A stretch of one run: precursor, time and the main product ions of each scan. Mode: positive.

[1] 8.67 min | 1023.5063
m/z 147.049;11 148.050;4 167.059;2 177.114;2 184.074;2 189.094;4 191.079;6 233.122;2 262.253;14 263.258;3 264.263;2 280.262;2 299.063;5 518.498;10 519.498;5 520.505;2 1004.668;2 1023.507;100

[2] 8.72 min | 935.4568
m/z 133.086;6 145.071;7 147.049;11 147.105;3 148.050;4 165.060;3 177.043;2 177.111;2 184.076;6 189.097;5 191.075;8 192.076;4 225.045;3 227.039;3 283.175;2 324.998;2 370.100;2 935.454;100

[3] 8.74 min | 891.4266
m/z 133.086;4 145.068;5 146.066;3 147.048;15 147.113;3 148.051;4 177.114;4 184.075;9 189.093;4 191.076;7 195.050;5 341.310;5 342.307;4 627.545;8 628.536;7 629.542;5 657.368;4 891.427;100

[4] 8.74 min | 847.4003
m/z 89.061;1 145.074;1 145.123;1 147.048;8 148.050;2 149.047;1 168.054;1 177.115;1 184.074;21 185.076;2 189.093;3 191.076;5 193.063;1 221.071;1 235.105;2 299.058;2 301.060;1 847.399;100

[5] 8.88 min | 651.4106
m/z 104.109;1 125.001;1 184.074;13 185.078;2 186.078;1 279.151;1 521.274;2 595.344;6 596.351;2 649.392;7 651.410;100

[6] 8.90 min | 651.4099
m/z 184.074;12 185.075;1 189.006;1 371.166;1 521.264;1 521.283;1 539.278;1 593.335;1 595.346;7 596.349;2 649.283;1 649.395;9 651.409;100

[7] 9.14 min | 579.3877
m/z 95.087;2 109.103;3 139.110;2 147.119;2 165.094;2 184.072;2 189.162;2 262.256;2 293.245;2 465.249;8 466.249;4 467.266;15 468.265;4 521.324;2 523.333;4 561.501;2 577.371;24 579.387;100

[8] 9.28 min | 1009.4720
m/z 133.082;1 147.049;9 148.050;1 165.060;2 177.112;1 189.093;3 191.073;5 192.082;2 206.052;1 225.046;1 235.098;3 239.105;1 251.059;1 299.064;2 407.910;1 586.334;1 1007.523;1 1009.471;100

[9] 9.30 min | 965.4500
m/z 89.056;1 122.035;1 133.086;2 145.068;2 146.072;1 147.048;6 148.046;1 165.056;1 177.112;1 189.093;3 191.073;6 192.076;1 235.102;2 236.100;1 239.096;1 241.096;1 541.309;1 965.445;100

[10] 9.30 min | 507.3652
m/z 91.054;2 449.303;3 505.352;12 507.365;100

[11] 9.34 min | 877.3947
m/z 133.086;3 145.068;3 147.048;11 148.050;3 149.048;2 165.061;2 177.112;3 184.073;6 189.096;3 191.073;7 192.077;2 195.051;2 225.046;3 235.097;2 300.069;1 305.979;4 569.312;2 877.392;100

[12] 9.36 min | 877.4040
m/z 133.085;17 145.068;10 147.047;40 148.050;7 177.111;9 184.073;16 189.097;5 191.075;12 195.051;6 221.139;5 225.049;8 239.097;6 283.176;6 299.064;9 301.064;5 305.981;12 359.029;9 877.402;100

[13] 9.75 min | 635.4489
m/z 133.084;3 250.260;5 252.267;4 262.248;8 264.269;12 265.270;5 268.272;4 268.305;7 286.315;3 523.339;3 579.391;6 580.389;3 616.614;3 633.430;12 635.450;100

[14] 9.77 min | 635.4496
m/z 82.068;6 95.086;5 97.100;6 252.267;7 262.256;5 264.263;31 265.269;8 268.302;10 286.309;8 392.257;5 523.327;10 580.390;6 633.434;24 635.448;100

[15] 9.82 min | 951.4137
m/z 121.031;4 133.088;7 145.069;5 147.047;24 148.046;4 149.039;3 165.058;5 177.112;6 184.081;3 189.097;9 191.050;3 191.074;12 195.049;5 221.146;5 453.257;5 613.339;3 657.372;4 951.411;100

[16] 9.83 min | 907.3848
m/z 89.062;3 133.085;8 145.070;8 147.047;23 149.043;2 167.056;2 177.112;4 189.094;4 191.074;10 192.074;2 225.049;2 227.050;2 239.102;2 284.000;2 299.071;2 305.982;7 359.031;2 907.384;100

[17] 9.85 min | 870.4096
m/z 89.061;11 133.087;29 144.079;14 145.067;20 147.047;84 166.090;14 177.114;12 189.091;9 191.075;29 195.047;10 221.138;15 225.041;16 235.098;12 299.068;17 355.070;11 525.292;11 868.367;11 870.410;100

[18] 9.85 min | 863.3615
m/z 89.062;4 133.087;8 145.070;9 147.048;25 149.046;4 165.055;5 177.114;12 184.074;11 189.097;8 191.074;7 195.049;5 221.068;6 225.047;5 235.102;6 264.266;6 299.065;6 603.545;6 863.354;100

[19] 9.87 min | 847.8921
m/z 133.085;12 144.078;7 147.048;51 148.051;6 177.113;11 184.075;9 185.072;6 188.105;9 189.094;8 191.074;23 225.044;12 235.099;9 239.098;6 283.174;6 299.063;9 597.479;7 780.548;7 847.891;100

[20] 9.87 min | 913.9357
m/z 133.087;11 144.075;9 145.070;14 147.047;39 165.060;9 166.094;10 177.112;18 188.107;14 189.092;11 191.074;25 235.101;17 359.032;9 569.318;9 613.335;10 657.358;10 701.403;9 911.381;8 913.933;100

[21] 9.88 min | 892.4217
m/z 133.085;15 145.068;15 147.049;48 165.058;11 177.114;18 189.098;14 191.075;25 192.075;8 195.053;9 264.272;19 265.270;8 299.061;12 525.297;9 548.544;25 550.539;8 569.309;12 745.415;9 892.418;100

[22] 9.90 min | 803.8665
m/z 133.087;8 145.070;4 146.982;10 147.049;13 184.074;100 185.079;5 189.094;7 191.073;6 601.522;5 621.488;7 623.500;7 747.491;5 748.504;4 803.860;25

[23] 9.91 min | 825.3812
m/z 133.087;17 144.074;8 145.069;15 147.048;51 177.111;12 184.074;31 188.106;10 189.096;17 191.075;17 192.077;7 225.044;8 235.101;7 251.056;7 355.069;7 481.265;7 613.342;9 657.361;9 825.375;100

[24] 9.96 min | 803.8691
m/z 145.071;5 146.984;11 147.050;11 184.073;100 569.308;5 621.493;6 623.502;6 747.487;5 803.867;16

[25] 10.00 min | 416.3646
m/z 107.050;5 123.081;4 150.069;23 151.076;100 152.082;19 177.092;5 191.108;23 416.367;17

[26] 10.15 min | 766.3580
m/z 184.073;100 185.076;8 341.302;4 627.537;17 628.545;6 763.532;12 764.533;10

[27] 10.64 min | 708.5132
m/z 184.074;7 439.206;16 495.266;100 496.274;28 551.271;11 551.326;97 552.333;17 553.325;15 607.390;78 608.342;6 608.395;41 609.401;5 609.444;5 639.490;7 663.454;71 664.463;38 665.443;8 705.500;5

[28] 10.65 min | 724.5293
m/z 495.267;27 496.269;7 551.330;20 552.334;10 607.391;17 608.394;7 663.452;7 685.434;100 686.440;30 687.448;8

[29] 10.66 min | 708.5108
m/z 383.134;4 439.206;23 440.202;7 495.266;92 496.268;26 497.275;7 551.252;4 551.327;100 552.329;39 553.336;8 607.393;98 608.400;34 609.393;4 663.457;52 664.458;21 665.457;4

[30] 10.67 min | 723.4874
m/z 439.204;7 495.268;36 496.269;14 551.328;43 552.334;15 607.388;33 608.397;13 663.460;12 664.458;9 685.434;100 686.439;19

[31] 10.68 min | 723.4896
m/z 439.205;12 495.265;42 496.270;14 551.329;39 552.331;16 607.390;27 608.395;13 663.456;16 664.455;7 685.344;5 685.436;100 686.438;24

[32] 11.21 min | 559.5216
m/z 559.422;12 559.517;100

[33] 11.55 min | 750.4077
m/z 693.357;5 709.381;100 710.382;43 711.288;4 711.380;55 712.385;13

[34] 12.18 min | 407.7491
m/z 86.097;20 125.000;40 140.984;14 143.000;12 163.015;70 167.039;13 169.016;14 170.996;19 174.990;31 176.985;17 181.025;23 184.073;100 185.011;29 189.006;56 191.003;23 201.007;12 203.021;21 335.166;18

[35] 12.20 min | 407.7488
m/z 86.097;14 125.000;43 140.986;16 157.016;21 163.016;97 169.015;15 170.996;18 174.991;39 176.986;15 181.027;21 183.031;14 184.074;100 185.011;30 189.006;56 191.001;23 203.021;21 225.042;14 335.164;27

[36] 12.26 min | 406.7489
m/z 86.096;17 125.000;53 163.015;66 181.025;17 184.074;48 189.008;13 255.070;19 256.001;14 283.104;9 331.133;20 333.152;46 334.160;12 335.165;100 336.169;21 347.186;11 351.162;23 353.177;15 355.190;9

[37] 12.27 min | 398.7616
m/z 115.961;14 125.000;12 133.972;24 151.980;7 163.017;19 184.074;9 216.977;7 247.934;7 313.203;6 319.194;24 320.197;5 331.215;16 337.205;100 338.207;16 339.216;12 355.215;10 373.968;7

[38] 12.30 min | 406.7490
m/z 86.097;19 125.001;36 163.016;100 178.976;12 181.026;25 184.073;33 185.010;13 189.007;21 255.067;15 256.005;23 331.140;14 333.150;47 334.152;17 335.167;98 336.169;22 351.161;40 353.174;11 355.192;16

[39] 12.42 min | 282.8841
m/z 113.964;11 131.971;7 170.919;7 188.879;13 188.922;9 190.873;13 196.901;8 208.885;15 210.896;7 211.938;8 213.905;27 223.898;11 224.898;100 226.897;37 231.899;14 233.901;6 236.882;11 249.907;9

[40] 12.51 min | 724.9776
m/z 282.878;6 582.021;8 602.029;10 622.024;16 637.951;7 681.963;18 683.866;6 683.947;17 685.955;6 701.879;9 701.961;100 702.961;13 703.961;43 711.960;22 713.958;7

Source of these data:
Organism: Homo sapiens
Mass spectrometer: maXis
Material: plasma
Data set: S aureus infection biomarkers
Accession: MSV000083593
